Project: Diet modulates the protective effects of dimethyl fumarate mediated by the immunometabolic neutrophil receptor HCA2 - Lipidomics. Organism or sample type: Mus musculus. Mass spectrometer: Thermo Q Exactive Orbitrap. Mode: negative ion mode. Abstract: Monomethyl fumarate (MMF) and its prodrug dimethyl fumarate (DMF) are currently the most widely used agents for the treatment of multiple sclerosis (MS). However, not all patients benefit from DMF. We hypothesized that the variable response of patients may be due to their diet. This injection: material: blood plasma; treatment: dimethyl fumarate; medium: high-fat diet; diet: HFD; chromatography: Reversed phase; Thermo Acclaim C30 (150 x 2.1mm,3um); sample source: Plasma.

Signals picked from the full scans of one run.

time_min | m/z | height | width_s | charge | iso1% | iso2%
11.74 | 2503.807 | 2.1e5 | 14 | - | - | -
11.74 | 1644.205 | 2.0e5 | 23 | - | - | -
11.74 | 1988.165 | 2.0e5 | 20 | 1 | 110 | 83
11.74 | 1690.209 | 1.9e5 | 17 | 1 | 112 | -
11.74 | 1030.600 | 1.7e5 | 20 | 1 | 49 | -
11.74 | 1654.212 | 1.7e5 | 13 | 1 | 103 | -
11.74 | 2505.813 | 1.7e5 | 14 | - | - | -
11.74 | 900.633 | 1.6e5 | 17 | - | - | -
11.74 | 2639.775 | 1.5e5 | 17 | 1 | 110 | 87
11.74 | 886.583 | 1.5e5 | 26 | - | - | -
11.74 | 2731.767 | 1.4e5 | 14 | 1 | 112 | -
11.74 | 1744.215 | 1.3e5 | 17 | 1 | 113 | 70
11.74 | 965.585 | 1.3e5 | 20 | - | - | -
11.74 | 728.562 | 1.2e5 | 13 | - | - | -
11.74 | 1862.145 | 1.2e5 | 20 | 1 | 112 | 77
11.74 | 1930.133 | 1.2e5 | 17 | - | - | -
11.74 | 1108.540 | 1.1e5 | 17 | - | - | -
11.74 | 2056.148 | 9.1e4 | 20 | - | - | -
11.74 | 1975.128 | 7.0e4 | 14 | - | - | -
11.74 | 954.568 | 6.2e4 | 23 | - | - | -
11.80 | 1472.884 | 6.4e5 | 14 | 1 | 83 | 36
11.80 | 1896.177 | 4.1e5 | 17 | 1 | 98 | 67
11.80 | 1002.539 | 3.0e5 | 19 | 1 | 45 | -
11.80 | 758.571 | 2.6e5 | 20 | 1 | 67 | -
11.80 | 1586.152 | 2.3e5 | 14 | 1 | 95 | -
11.80 | 846.579 | 2.2e5 | 21 | - | - | -
11.80 | 1679.142 | 1.7e5 | 13 | - | - | -
11.80 | 1964.167 | 1.7e5 | 23 | 1 | 125 | 83
11.80 | 1872.174 | 1.6e5 | 23 | 1 | 98 | -
11.80 | 1006.554 | 1.5e5 | 20 | 1 | 56 | 63
11.80 | 1010.567 | 1.3e5 | 17 | - | - | -
11.80 | 1846.159 | 1.1e5 | 41 | 1 | 112 | -
11.80 | 2800.751 | 1.1e5 | 14 | - | - | -
11.80 | 1932.134 | 9.8e4 | 14 | - | - | -
11.80 | 1751.182 | 9.2e4 | 27 | - | - | -
11.80 | 1078.559 | 9.0e4 | 24 | - | - | -
11.80 | 1906.128 | 8.3e4 | 33 | - | - | -
11.80 | 2775.743 | 8.1e4 | 14 | 1 | 113 | -
11.80 | 1913.155 | 7.9e4 | 17 | 1 | 128 | -
11.80 | 1983.148 | 6.8e4 | 23 | - | - | -
11.80 | 2043.107 | 6.7e4 | 18 | - | - | -
11.86 | 1060.571 | 5.6e5 | 29 | 1 | 62 | -
11.86 | 1152.559 | 4.3e5 | 28 | 1 | 65 | 27
11.86 | 910.521 | 2.5e5 | 12 | 1 | 57 | -
11.86 | 1162.514 | 2.2e5 | 20 | 1 | 54 | -
11.86 | 1070.527 | 1.9e5 | 24 | 1 | 72 | -
11.86 | 781.624 | 1.3e5 | 13 | - | - | -
11.86 | 1779.179 | 1.3e5 | 23 | 1 | 64 | -
11.86 | 2032.151 | 1.2e5 | 23 | 1 | 95 | -
11.86 | 1098.587 | 1.0e5 | 23 | - | - | -
11.86 | 1074.540 | 1.0e5 | 20 | - | - | -
11.86 | 1230.501 | 9.4e4 | 28 | - | - | -
11.86 | 1470.871 | 9.3e4 | 14 | - | - | -
11.86 | 1033.571 | 8.9e4 | 23 | - | - | -
11.86 | 1166.575 | 7.4e4 | 28 | - | - | -
11.86 | 2000.124 | 6.4e4 | 28 | - | - | -
11.91 | 1220.546 | 2.4e5 | 28 | 1 | 70 | -
11.91 | 978.505 | 1.5e5 | 14 | 1 | 76 | -
11.91 | 1288.535 | 1.4e5 | 28 | 1 | 48 | -
11.91 | 1138.514 | 1.2e5 | 22 | 1 | 75 | -
11.91 | 853.582 | 1.1e5 | 49 | - | - | -
11.91 | 1042.560 | 1.1e5 | 24 | - | - | -
11.91 | 1940.162 | 1.1e5 | 25 | - | - | -
11.91 | 1600.192 | 9.4e4 | 17 | 1 | 113 | -
11.91 | 982.554 | 9.3e4 | 22 | - | - | -
11.91 | 1356.522 | 8.9e4 | 14 | - | - | -
11.91 | 835.608 | 7.3e4 | 14 | - | - | -
11.91 | 1076.545 | 6.7e4 | 11 | - | - | -
11.91 | 1101.559 | 6.3e4 | 31 | - | - | -
11.91 | 1298.489 | 6.2e4 | 21 | - | - | -
11.97 | 704.562 | 6.6e5 | 20 | 1 | 41 | 11
11.97 | 1128.558 | 3.5e5 | 26 | 1 | 58 | -
11.97 | 832.570 | 2.5e5 | 17 | - | - | -
11.97 | 906.586 | 2.2e5 | 14 | 1 | 52 | -
11.97 | 1196.546 | 2.0e5 | 25 | 1 | 62 | -
11.97 | 900.553 | 1.6e5 | 16 | 1 | 57 | -
11.97 | 974.573 | 1.4e5 | 17 | 1 | 47 | -
11.97 | 1626.206 | 1.2e5 | 34 | 1 | 118 | -
11.97 | 1576.191 | 8.7e4 | 17 | - | - | -
11.97 | 1645.190 | 8.1e4 | 31 | 1 | 85 | -
11.97 | 1035.560 | 7.9e4 | 26 | - | - | -
11.97 | 1713.175 | 6.6e4 | 13 | 1 | 93 | -
11.97 | 2076.129 | 4.7e4 | 10 | - | - | -
11.97 | 1171.534 | 4.7e4 | 24 | - | - | -
12.01 | 686.575 | 2.2e5 | 10 | - | - | -
12.01 | 784.589 | 1.3e5 | 22 | 1 | 60 | -
12.01 | 640.570 | 1.2e5 | 10 | - | - | -
12.01 | 968.542 | 1.2e5 | 16 | 1 | 43 | -
12.01 | 892.647 | 1.1e5 | 16 | 1 | 58 | -
12.01 | 1807.183 | 9.5e4 | 20 | 1 | 76 | -
12.01 | 1036.533 | 8.2e4 | 15 | - | - | -
12.01 | 1050.541 | 7.7e4 | 19 | 1 | 64 | -
12.01 | 1058.561 | 7.5e4 | 24 | - | - | -
12.01 | 1499.906 | 7.0e4 | 10 | - | - | -
12.01 | 790.676 | 6.2e4 | 15 | - | - | -
12.01 | 1110.549 | 5.9e4 | 18 | - | - | -
12.01 | 1887.169 | 5.0e4 | 18 | - | - | -
12.01 | 790.524 | 4.9e4 | 15 | - | - | -
12.04 | 908.641 | 2.9e5 | 21 | 1 | 60 | -
12.04 | 815.633 | 1.4e5 | 15 | - | - | -
12.04 | 428.070 | 1.4e5 | 10 | - | - | -
12.04 | 1264.534 | 1.1e5 | 24 | 1 | 64 | -
12.04 | 1534.863 | 1.1e5 | 10 | 1 | 79 | -
12.04 | 1739.196 | 9.7e4 | 26 | 1 | 66 | -
12.04 | 1680.226 | 8.6e4 | 31 | 1 | 80 | 87
12.04 | 936.532 | 8.4e4 | 15 | - | - | -
12.04 | 1672.194 | 8.2e4 | 15 | 1 | 84 | -
12.04 | 1014.537 | 7.7e4 | 16 | - | - | -
12.04 | 1072.508 | 7.4e4 | 17 | - | - | -
12.04 | 1750.201 | 7.2e4 | 12 | - | - | -
12.04 | 1817.204 | 6.3e4 | 10 | - | - | -
12.04 | 1004.518 | 6.1e4 | 17 | - | - | -
12.04 | 1332.523 | 6.0e4 | 21 | 1 | 73 | -
12.04 | 804.615 | 6.0e4 | 10 | - | - | -
12.04 | 686.427 | 5.9e4 | 12 | - | - | -
12.04 | 1082.525 | 5.9e4 | 15 | - | - | -
12.04 | 1614.209 | 5.4e4 | 10 | 1 | 104 | -
12.04 | 977.630 | 5.2e4 | 15 | - | - | -
12.04 | 916.647 | 5.0e4 | 17 | - | - | -
12.04 | 658.396 | 4.8e4 | 21 | - | - | -
12.04 | 336.860 | 4.7e4 | 18 | - | - | -
12.04 | 872.566 | 4.5e4 | 23 | - | - | -
12.04 | 976.629 | 4.2e4 | 15 | - | - | -
12.09 | 858.586 | 6.4e5 | 17 | 1 | 53 | 17
12.09 | 752.563 | 5.9e5 | 15 | 1 | 42 | 13
12.09 | 1004.586 | 5.0e5 | 17 | 1 | 53 | 20
12.09 | 926.572 | 4.5e5 | 24 | 1 | 61 | 19
12.09 | 808.589 | 4.2e5 | 15 | 1 | 48 | -
12.09 | 994.558 | 3.4e5 | 21 | 1 | 56 | -
12.09 | 1072.574 | 3.0e5 | 17 | 1 | 62 | 23
12.09 | 1062.546 | 2.5e5 | 21 | 1 | 54 | 26
12.09 | 1140.561 | 1.9e5 | 17 | 1 | 65 | -
12.09 | 1130.533 | 1.8e5 | 21 | 1 | 55 | -
12.09 | 1198.522 | 1.2e5 | 21 | 1 | 58 | -
12.09 | 674.515 | 9.8e4 | 12 | - | - | -
12.09 | 820.552 | 8.9e4 | 11 | - | - | -
12.09 | 1276.538 | 7.4e4 | 13 | 1 | 57 | -
12.09 | 1170.532 | 7.0e4 | 26 | - | - | -
12.09 | 991.577 | 6.3e4 | 24 | - | - | -
12.09 | 1118.526 | 6.1e4 | 20 | - | - | -
12.09 | 1344.526 | 4.9e4 | 16 | - | - | -
12.09 | 782.569 | 4.1e4 | 15 | - | - | -
12.09 | 1079.535 | 3.9e4 | 16 | - | - | -
12.09 | 1208.484 | 3.6e4 | 12 | - | - | -
12.09 | 1194.535 | 3.5e4 | 13 | - | - | -
12.14 | 905.679 | 1.5e5 | 16 | 1 | 69 | -
12.14 | 1208.550 | 1.3e5 | 15 | 1 | 53 | -
12.14 | 779.578 | 1.1e5 | 36 | - | - | -
12.14 | 1266.507 | 7.5e4 | 15 | - | - | -
12.14 | 740.608 | 4.9e4 | 10 | - | - | -
12.14 | 1238.520 | 4.8e4 | 26 | - | - | -
12.14 | 1140.496 | 4.7e4 | 17 | - | - | -
12.14 | 1334.497 | 4.2e4 | 18 | - | - | -
12.17 | 772.634 | 6.7e4 | 10 | - | - | -
12.17 | 394.892 | 6.3e4 | 21 | - | - | -
12.22 | 860.547 | 4.7e5 | 13 | 1 | 54 | 17
12.22 | 928.534 | 2.5e5 | 13 | 1 | 53 | 18
12.22 | 996.522 | 1.7e5 | 13 | 1 | 59 | -
12.22 | 1064.508 | 1.0e5 | 10 | 1 | 63 | -
12.22 | 836.546 | 1.0e5 | 11 | - | - | -
12.22 | 889.586 | 6.7e4 | 10 | - | - | -
12.22 | 1132.491 | 6.7e4 | 10 | 1 | 68 | -
12.22 | 725.561 | 4.6e4 | 10 | - | - | -
12.22 | 730.544 | 3.4e4 | 10 | - | - | -
12.22 | 1200.479 | 3.4e4 | 10 | - | - | -
12.25 | 768.559 | 6.0e5 | 16 | 1 | 49 | -
12.25 | 844.551 | 5.8e5 | 14 | 1 | 50 | -
12.25 | 912.540 | 3.0e5 | 14 | 1 | 52 | -
12.25 | 980.527 | 2.3e5 | 14 | 1 | 53 | -
12.25 | 1048.515 | 1.6e5 | 11 | - | - | -
12.25 | 768.521 | 1.3e5 | 13 | 1 | 47 | -
12.25 | 520.912 | 7.9e4 | 21 | - | - | -
12.25 | 588.900 | 7.7e4 | 16 | - | - | -
12.25 | 885.604 | 7.5e4 | 19 | - | - | -
12.25 | 884.600 | 7.5e4 | 10 | - | - | -
12.25 | 952.588 | 7.3e4 | 13 | 1 | 68 | -
12.25 | 836.509 | 5.6e4 | 10 | - | - | -
12.25 | 1020.577 | 5.2e4 | 10 | 1 | 72 | -
12.25 | 656.888 | 4.7e4 | 13 | - | - | -
12.25 | 452.924 | 3.6e4 | 13 | - | - | -
12.31 | 956.679 | 2.2e5 | 14 | 1 | 60 | -
12.31 | 902.559 | 1.1e5 | 18 | 1 | 52 | -
12.31 | 822.419 | 8.7e4 | 8 | - | - | -
12.31 | 832.448 | 8.0e4 | 8 | - | - | -
12.31 | 934.619 | 7.5e4 | 11 | - | - | -
12.35 | 866.632 | 5.1e5 | 24 | 1 | 58 | -
12.35 | 738.511 | 2.7e5 | 14 | 1 | 48 | -
12.35 | 1116.560 | 1.4e5 | 24 | - | - | -
12.35 | 1180.553 | 7.6e4 | 19 | - | - | -
12.35 | 1113.569 | 7.2e4 | 19 | - | - | -
12.41 | 786.568 | 6.2e5 | 18 | 1 | 45 | -
12.41 | 908.603 | 6.1e5 | 19 | 1 | 49 | 14
12.41 | 780.594 | 5.6e5 | 16 | 1 | 55 | 16
12.41 | 814.600 | 3.9e5 | 19 | 1 | 51 | -
12.41 | 976.590 | 2.8e5 | 24 | 1 | 55 | 20
12.41 | 1522.901 | 2.4e5 | 13 | 1 | 84 | -
12.41 | 1022.498 | 2.3e5 | 19 | 1 | 59 | -
12.41 | 704.513 | 2.0e5 | 13 | - | - | -
12.41 | 838.644 | 1.9e5 | 10 | - | - | -
12.41 | 1044.577 | 1.9e5 | 24 | 1 | 52 | -
12.41 | 835.525 | 1.7e5 | 16 | - | - | -
12.41 | 687.522 | 1.7e5 | 9 | - | - | -
12.41 | 899.580 | 1.1e5 | 21 | - | - | -
12.41 | 727.551 | 1.1e5 | 16 | - | - | -
12.41 | 1184.548 | 8.9e4 | 24 | - | - | -
12.41 | 854.630 | 7.4e4 | 19 | - | - | -
12.41 | 870.549 | 6.7e4 | 22 | - | - | -
12.41 | 311.202 | 6.4e4 | 33 | - | - | -
12.41 | 1538.849 | 6.2e4 | 16 | - | - | -
12.41 | 986.544 | 5.0e4 | 19 | - | - | -
12.45 | 1514.884 | 6.0e5 | 13 | 2 | 175 | -
12.45 | 954.510 | 5.3e5 | 19 | 1 | 47 | 11
12.45 | 896.477 | 5.0e5 | 13 | 1 | 48 | -
12.45 | 982.694 | 4.4e5 | 13 | 1 | 67 | -
12.45 | 980.585 | 4.3e5 | 21 | 1 | 48 | -
12.45 | 764.527 | 4.2e5 | 13 | 1 | 57 | -
12.45 | 293.176 | 4.0e5 | 19 | 1 | 18 | -
12.45 | 870.670 | 3.6e5 | 13 | 1 | 77 | -
12.45 | 343.995 | 3.5e5 | 174 | - | - | -
12.45 | 824.664 | 3.3e5 | 13 | - | - | -
12.45 | 1684.856 | 2.6e5 | 19 | 1 | 113 | 50
12.45 | 1048.574 | 2.5e5 | 24 | 1 | 61 | 20
12.45 | 2318.505 | 2.5e5 | 13 | 1 | 167 | 109
12.45 | 1617.368 | 2.3e5 | 13 | 1 | 71 | -
12.45 | 2280.497 | 2.3e5 | 13 | 1 | 121 | 97
12.45 | 2276.497 | 2.1e5 | 13 | 1 | 109 | 64
12.45 | 325.185 | 2.1e5 | 19 | - | - | -
12.45 | 1582.875 | 2.1e5 | 13 | 2 | 229 | -
12.45 | 1562.897 | 1.7e5 | 16 | 1 | 106 | -
12.45 | 1588.169 | 1.6e5 | 13 | - | - | -
12.45 | 311.169 | 1.5e5 | 16 | - | - | -
12.45 | 370.225 | 1.4e5 | 13 | - | - | -
12.45 | 964.466 | 1.4e5 | 13 | - | - | -
12.45 | 378.154 | 1.3e5 | 29 | - | - | -
12.45 | 370.475 | 1.2e5 | 13 | - | - | -
12.45 | 2348.485 | 1.2e5 | 13 | 1 | 126 | -
12.45 | 808.507 | 1.2e5 | 16 | 1 | 58 | -
12.45 | 2386.500 | 1.2e5 | 13 | 1 | 141 | -
12.45 | 1181.761 | 1.1e5 | 13 | - | - | -
12.45 | 339.200 | 1.1e5 | 19 | - | - | -
12.45 | 1534.803 | 1.1e5 | 16 | 1 | 91 | -
12.45 | 1090.483 | 1.1e5 | 19 | 1 | 69 | -
12.45 | 1578.859 | 1.1e5 | 10 | - | - | -
12.45 | 2345.485 | 1.0e5 | 13 | - | - | -
12.45 | 1590.882 | 9.9e4 | 13 | - | - | -
12.45 | 315.042 | 9.8e4 | 42 | - | - | -
12.45 | 1882.195 | 9.6e4 | 18 | - | - | -
12.45 | 1481.143 | 9.6e4 | 13 | - | - | -
12.45 | 1541.843 | 9.5e4 | 10 | - | - | -
12.45 | 1652.367 | 9.4e4 | 13 | - | - | -
12.45 | 898.921 | 9.4e4 | 16 | 2 | 58 | -
12.45 | 1609.831 | 9.3e4 | 10 | - | - | -
12.45 | 1096.543 | 9.1e4 | 33 | - | - | -
12.45 | 1565.859 | 8.1e4 | 20 | - | - | -
12.45 | 762.947 | 8.0e4 | 16 | 2 | 91 | -
12.45 | 1050.679 | 8.0e4 | 13 | - | - | -
12.45 | 2268.477 | 7.6e4 | 13 | - | - | -
12.45 | 2417.469 | 7.5e4 | 13 | - | - | -
12.45 | 1984.174 | 7.5e4 | 21 | - | - | -
12.45 | 353.201 | 7.2e4 | 26 | - | - | -
12.45 | 1503.883 | 6.7e4 | 18 | - | - | -
12.45 | 1656.152 | 6.5e4 | 13 | - | - | -
12.45 | 1631.889 | 6.1e4 | 16 | - | - | -
12.45 | 1679.242 | 6.0e4 | 13 | - | - | -
12.52 | 1018.602 | 6.0e5 | 21 | 1 | 58 | 20
12.52 | 1464.898 | 3.9e5 | 15 | 1 | 86 | -
12.52 | 1086.589 | 3.6e5 | 21 | 1 | 60 | 19
12.52 | 780.557 | 2.6e5 | 13 | - | - | -
12.52 | 1028.556 | 1.0e5 | 18 | - | - | -
12.52 | 1752.845 | 8.5e4 | 16 | - | - | -
12.52 | 872.598 | 7.9e4 | 16 | - | - | -
12.52 | 1117.567 | 7.6e4 | 22 | - | - | -
12.52 | 932.916 | 6.2e4 | 16 | 2 | 130 | -
12.52 | 964.630 | 5.9e4 | 19 | - | - | -
12.52 | 940.587 | 5.6e4 | 16 | - | - | -
12.52 | 1158.473 | 5.3e4 | 19 | - | - | -
12.57 | 702.547 | 2.5e5 | 20 | 1 | 37 | -
12.57 | 1154.577 | 1.8e5 | 24 | 1 | 65 | -
12.57 | 1222.563 | 1.3e5 | 21 | 1 | 63 | -
12.57 | 1112.563 | 1.0e5 | 21 | - | - | -
12.57 | 1290.551 | 9.1e4 | 19 | - | - | -
12.57 | 1252.536 | 5.8e4 | 32 | - | - | -
12.62 | 725.561 | 1.9e5 | 13 | - | - | -
12.66 | 897.635 | 5.8e5 | 20 | 1 | 55 | 15
12.66 | 769.625 | 5.4e5 | 17 | 1 | 65 | 26
12.66 | 892.647 | 5.3e5 | 20 | 1 | 55 | -
12.66 | 1277.812 | 3.3e5 | 17 | 1 | 80 | 34
12.66 | 810.605 | 3.0e5 | 24 | 1 | 60 | -
12.66 | 501.433 | 2.7e5 | 14 | - | - | -
12.66 | 965.623 | 2.7e5 | 17 | 1 | 56 | -
12.66 | 1536.880 | 2.3e5 | 14 | 1 | 59 | -
12.66 | 1033.611 | 1.8e5 | 17 | 1 | 45 | -
12.66 | 1468.887 | 1.7e5 | 10 | - | - | -
12.66 | 1101.598 | 1.1e5 | 14 | - | - | -
12.66 | 1604.872 | 1.0e5 | 11 | 1 | 83 | -
12.66 | 2292.486 | 8.9e4 | 14 | 1 | 100 | 82
12.66 | 1672.850 | 8.0e4 | 11 | - | - | -
12.66 | 960.635 | 7.1e4 | 14 | 1 | 62 | -
12.70 | 1523.366 | 5.5e5 | 14 | 1 | 50 | -
12.70 | 1488.871 | 5.2e5 | 11 | 2 | 152 | -
12.70 | 1557.361 | 3.9e5 | 11 | 2 | 97 | -
12.70 | 1658.841 | 3.8e5 | 14 | 1 | 87 | 43
12.70 | 878.605 | 3.5e5 | 11 | 1 | 56 | -
12.70 | 564.537 | 2.5e5 | 14 | - | - | -
12.70 | 714.511 | 2.5e5 | 11 | 1 | 42 | -
12.70 | 1591.353 | 2.4e5 | 11 | - | - | -
12.70 | 906.625 | 2.3e5 | 17 | 1 | 52 | -
12.70 | 1496.884 | 1.8e5 | 17 | 1 | 97 | -
12.70 | 1625.344 | 1.5e5 | 11 | - | - | -
12.70 | 932.677 | 1.2e5 | 11 | - | - | -
12.70 | 1625.844 | 1.2e5 | 11 | - | - | -
12.70 | 363.721 | 1.1e5 | 14 | - | - | -
12.70 | 1726.827 | 1.1e5 | 11 | 1 | 95 | -
12.70 | 363.972 | 9.8e4 | 11 | - | - | -
12.70 | 1539.851 | 9.4e4 | 7 | - | - | -
12.70 | 1659.346 | 8.9e4 | 7 | - | - | -
12.70 | 885.915 | 7.8e4 | 11 | 2 | 112 | -
12.70 | 1374.859 | 6.9e4 | 11 | - | - | -
12.70 | 2361.467 | 5.3e4 | 20 | - | - | -
12.74 | 836.583 | 4.4e5 | 30 | 1 | 55 | -
12.74 | 1010.556 | 4.1e5 | 18 | 1 | 50 | -
12.74 | 610.543 | 3.7e5 | 14 | - | - | -
12.74 | 2216.461 | 2.7e5 | 12 | 1 | 110 | 84
12.74 | 778.578 | 2.7e5 | 24 | 1 | 59 | -
12.74 | 1078.546 | 2.3e5 | 14 | 1 | 55 | -
12.74 | 1454.727 | 1.8e5 | 11 | 1 | 81 | -
12.74 | 1131.238 | 1.5e5 | 12 | - | - | -
12.74 | 2284.455 | 1.4e5 | 12 | 1 | 129 | 101
12.74 | 1146.532 | 1.4e5 | 12 | 1 | 56 | -
12.74 | 1508.796 | 1.2e5 | 11 | 1 | 81 | -
12.74 | 820.615 | 1.1e5 | 14 | 1 | 55 | -
12.74 | 920.412 | 7.7e4 | 11 | - | - | -
12.80 | 942.569 | 6.7e5 | 18 | 1 | 46 | 15
12.80 | 743.608 | 5.9e5 | 20 | 1 | 44 | -
12.80 | 871.619 | 4.2e5 | 24 | 1 | 49 | -
12.80 | 1438.882 | 3.5e5 | 15 | 1 | 72 | 35
12.80 | 1584.938 | 2.5e5 | 15 | - | - | -
12.80 | 756.593 | 2.2e5 | 18 | 1 | 59 | -
12.80 | 939.606 | 1.9e5 | 18 | 1 | 54 | -
12.80 | 1007.597 | 1.0e5 | 24 | - | - | -
12.80 | 1020.512 | 9.6e4 | 12 | - | - | -
12.80 | 1569.195 | 7.7e4 | 12 | - | - | -
12.86 | 794.533 | 4.7e5 | 16 | - | - | -
12.86 | 864.612 | 3.9e5 | 18 | 1 | 61 | -
12.86 | 1662.183 | 2.7e5 | 16 | 1 | 94 | -
12.86 | 2242.477 | 2.7e5 | 15 | 1 | 125 | 77
12.86 | 1730.174 | 1.7e5 | 13 | 1 | 117 | -
12.86 | 2311.462 | 1.5e5 | 13 | 1 | 78 | -
12.86 | 884.599 | 1.5e5 | 19 | - | - | -
12.86 | 1799.166 | 1.4e5 | 19 | - | - | -
12.86 | 1144.242 | 1.2e5 | 12 | - | - | -
12.86 | 760.587 | 9.2e4 | 12 | - | - | -
12.86 | 2378.442 | 7.1e4 | 12 | 1 | 99 | -
12.90 | 820.550 | 6.7e5 | 16 | 1 | 45 | -
12.90 | 1594.198 | 3.1e5 | 19 | 1 | 131 | 71
12.90 | 888.535 | 2.4e5 | 12 | - | - | -
12.90 | 1486.901 | 2.2e5 | 12 | 1 | 84 | -
12.90 | 1541.172 | 2.0e5 | 12 | - | - | -
12.90 | 1685.242 | 1.5e5 | 12 | 1 | 88 | -
12.90 | 1960.144 | 1.0e5 | 21 | 1 | 151 | 82
12.90 | 1746.155 | 9.1e4 | 12 | - | - | -
12.90 | 1753.223 | 8.8e4 | 15 | - | - | -
12.90 | 962.612 | 8.7e4 | 19 | - | - | -
12.90 | 840.574 | 7.2e4 | 15 | - | - | -
12.95 | 1756.190 | 6.0e5 | 15 | 1 | 103 | 58
12.95 | 1847.229 | 5.2e5 | 19 | 1 | 96 | 56
12.95 | 847.626 | 4.2e5 | 19 | 1 | 24 | -
12.95 | 822.581 | 3.6e5 | 22 | 1 | 61 | 50
12.95 | 978.540 | 3.6e5 | 22 | 1 | 60 | 30
12.95 | 1824.174 | 3.4e5 | 22 | 1 | 116 | 61
12.95 | 1251.793 | 3.4e5 | 15 | 1 | 83 | -
12.95 | 1046.526 | 3.2e5 | 25 | 1 | 50 | -
12.95 | 914.615 | 2.9e5 | 25 | 1 | 75 | 23
12.95 | 2499.858 | 2.7e5 | 13 | 1 | 83 | 55
12.95 | 2522.907 | 2.4e5 | 13 | - | - | -
12.95 | 1617.255 | 2.3e5 | 12 | 1 | 99 | -
12.95 | 876.634 | 2.3e5 | 22 | 1 | 55 | -
12.95 | 849.596 | 2.2e5 | 22 | 1 | 64 | -
12.95 | 982.601 | 1.8e5 | 25 | 1 | 90 | -
12.95 | 1137.568 | 1.6e5 | 24 | 1 | 48 | -
12.95 | 2566.834 | 1.5e5 | 13 | 1 | 172 | 110
12.95 | 2634.821 | 1.4e5 | 13 | 1 | 136 | -
12.95 | 1770.211 | 1.4e5 | 19 | - | - | -
12.95 | 992.559 | 1.3e5 | 22 | 1 | 56 | -
12.95 | 2702.807 | 1.2e5 | 13 | 1 | 122 | -
12.95 | 2476.795 | 1.2e5 | 12 | - | - | -
12.95 | 855.772 | 1.0e5 | 13 | - | - | -
12.95 | 773.534 | 1.0e5 | 15 | - | - | -
12.95 | 1728.229 | 9.4e4 | 16 | - | - | -
12.95 | 962.567 | 9.4e4 | 15 | - | - | -
12.95 | 1837.191 | 9.2e4 | 25 | 1 | 82 | -
12.95 | 985.618 | 8.6e4 | 16 | - | - | -
12.95 | 2028.131 | 8.3e4 | 28 | 1 | 81 | -
12.95 | 405.190 | 8.1e4 | 33 | - | - | -
12.95 | 1769.206 | 7.7e4 | 15 | - | - | -
12.95 | 944.622 | 7.4e4 | 16 | - | - | -
12.95 | 1909.167 | 6.2e4 | 30 | - | - | -
13.00 | 971.664 | 4.8e5 | 13 | 1 | 74 | 21
13.00 | 1734.309 | 4.5e5 | 13 | 1 | 111 | 64
13.00 | 869.678 | 4.3e5 | 15 | 1 | 60 | -
